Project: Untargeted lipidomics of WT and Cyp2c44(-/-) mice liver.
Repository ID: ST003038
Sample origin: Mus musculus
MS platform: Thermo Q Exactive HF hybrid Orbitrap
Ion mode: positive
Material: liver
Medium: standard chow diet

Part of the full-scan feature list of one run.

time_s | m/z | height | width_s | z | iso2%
479 | 201.1404 | 4.4e6 | 5 | - | -
479 | 1582.0797 | 4.3e6 | 5 | 1 | -
479 | 808.5631 | 3.5e6 | 5 | - | -
479 | 201.3851 | 2.8e6 | 5 | - | -
479 | 201.3911 | 2.2e6 | 5 | - | -
479 | 798.8970 | 2.1e6 | 5 | - | -
479 | 810.2727 | 1.8e6 | 5 | - | -
479 | 798.9428 | 1.3e6 | 5 | - | -
479 | 811.2858 | 9.4e5 | 4 | - | -
480 | 924.7292 | 6.5e6 | 7 | 1 | 23
480 | 201.1343 | 5.7e6 | 5 | 2 | -
480 | 622.5036 | 3.4e6 | 7 | - | -
480 | 826.5350 | 2.3e6 | 4 | 1 | -
480 | 805.4867 | 2.2e6 | 5 | - | -
480 | 626.5351 | 1.1e6 | 8 | - | -
480 | 805.6723 | 1.1e6 | 4 | - | -
480 | 774.5089 | 1.1e6 | 6 | - | -
480 | 617.5146 | 1.0e6 | 6 | - | -
480 | 799.8903 | 1.0e6 | 4 | - | -
480 | 885.5485 | 9.6e5 | 7 | - | -
480 | 920.5871 | 9.4e5 | 12 | - | -
481 | 626.2157 | 9.4e6 | 4 | 1 | 38
481 | 776.5812 | 3.5e6 | 5 | 1 | -
481 | 846.6012 | 2.8e6 | 4 | - | -
481 | 712.4919 | 1.5e6 | 5 | 1 | -
481 | 737.5599 | 1.5e6 | 4 | - | -
481 | 1576.0589 | 1.2e6 | 5 | 1 | -
481 | 888.5601 | 1.1e6 | 4 | 1 | -
482 | 517.3430 | 2.6e6 | 7 | 1 | -
482 | 599.5024 | 2.4e6 | 5 | - | -
482 | 836.5746 | 2.4e6 | 5 | 1 | -
482 | 852.5533 | 2.0e6 | 5 | 1 | -
482 | 534.3697 | 2.0e6 | 7 | 1 | -
483 | 207.6383 | 8.7e6 | 5 | 2 | -
483 | 207.6447 | 6.5e6 | 5 | 2 | -
483 | 844.5482 | 5.5e6 | 4 | 1 | 17
483 | 207.8890 | 4.7e6 | 5 | - | -
483 | 207.8954 | 3.3e6 | 5 | - | -
483 | 724.4695 | 2.7e6 | 4 | 1 | -
483 | 838.5412 | 2.3e6 | 4 | - | -
